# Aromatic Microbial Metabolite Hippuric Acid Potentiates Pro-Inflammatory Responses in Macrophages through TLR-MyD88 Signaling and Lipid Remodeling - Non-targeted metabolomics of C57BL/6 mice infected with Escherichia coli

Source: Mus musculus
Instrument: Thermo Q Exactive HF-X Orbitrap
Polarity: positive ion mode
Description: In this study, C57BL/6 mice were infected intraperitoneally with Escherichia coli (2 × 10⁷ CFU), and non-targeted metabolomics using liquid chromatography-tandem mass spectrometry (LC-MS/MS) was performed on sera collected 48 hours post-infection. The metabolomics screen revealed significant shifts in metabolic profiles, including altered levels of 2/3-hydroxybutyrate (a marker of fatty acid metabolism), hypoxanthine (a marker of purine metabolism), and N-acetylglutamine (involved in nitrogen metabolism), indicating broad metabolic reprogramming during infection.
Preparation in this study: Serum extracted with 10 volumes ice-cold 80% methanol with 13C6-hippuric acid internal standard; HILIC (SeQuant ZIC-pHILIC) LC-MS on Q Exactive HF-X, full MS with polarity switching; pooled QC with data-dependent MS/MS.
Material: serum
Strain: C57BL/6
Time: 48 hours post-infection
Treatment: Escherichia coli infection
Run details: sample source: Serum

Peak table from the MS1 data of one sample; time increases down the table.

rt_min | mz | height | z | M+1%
10.49 | 198.9439 | 2.5e5 | - | -
10.51 | 652.0399 | 3.6e5 | - | -
10.51 | 649.8194 | 2.7e5 | - | -
10.53 | 291.1304 | 7.9e5 | - | -
10.53 | 707.0399 | 2.8e5 | - | -
10.53 | 744.5368 | 2.8e5 | - | -
10.53 | 255.1014 | 2.8e5 | - | -
10.53 | 203.0072 | 2.4e5 | - | -
10.55 | 747.4404 | 3.6e5 | - | -
10.55 | 683.5001 | 2.5e5 | - | -
10.61 | 122.0274 | 9.3e5 | - | -
10.61 | 177.0511 | 5.7e5 | - | -
10.63 | 716.5683 | 3.0e5 | - | -
10.65 | 600.3190 | 4.7e5 | - | -
10.66 | 654.2568 | 2.6e5 | - | -
10.68 | 651.6493 | 4.3e5 | - | -
10.68 | 625.4571 | 3.3e5 | - | -
10.70 | 135.1019 | 4.6e6 | - | -
10.70 | 625.0400 | 7.7e5 | - | -
10.70 | 652.6923 | 3.8e5 | - | -
10.70 | 681.0397 | 3.1e5 | - | -
10.70 | 651.6038 | 3.1e5 | - | -
10.70 | 749.7451 | 3.0e5 | - | -
10.70 | 740.9495 | 2.7e5 | - | -
10.72 | 652.4760 | 1.1e6 | - | -
10.72 | 127.0393 | 9.5e5 | - | -
10.72 | 261.0375 | 5.9e5 | - | -
10.72 | 207.0058 | 4.0e5 | - | -
10.72 | 243.0270 | 3.9e5 | - | -
10.72 | 651.6948 | 3.8e5 | - | -
10.72 | 681.3157 | 3.4e5 | - | -
10.72 | 679.3600 | 3.0e5 | - | -
10.72 | 649.9958 | 3.0e5 | - | -
10.72 | 710.9681 | 2.6e5 | - | -
10.74 | 242.6425 | 1.6e6 | 2 | 27
10.74 | 283.0194 | 1.4e6 | - | -
10.74 | 714.4253 | 1.4e6 | - | -
10.74 | 278.0641 | 1.1e6 | - | -
10.74 | 225.0164 | 1.1e6 | - | -
10.74 | 277.1036 | 1.0e6 | - | -
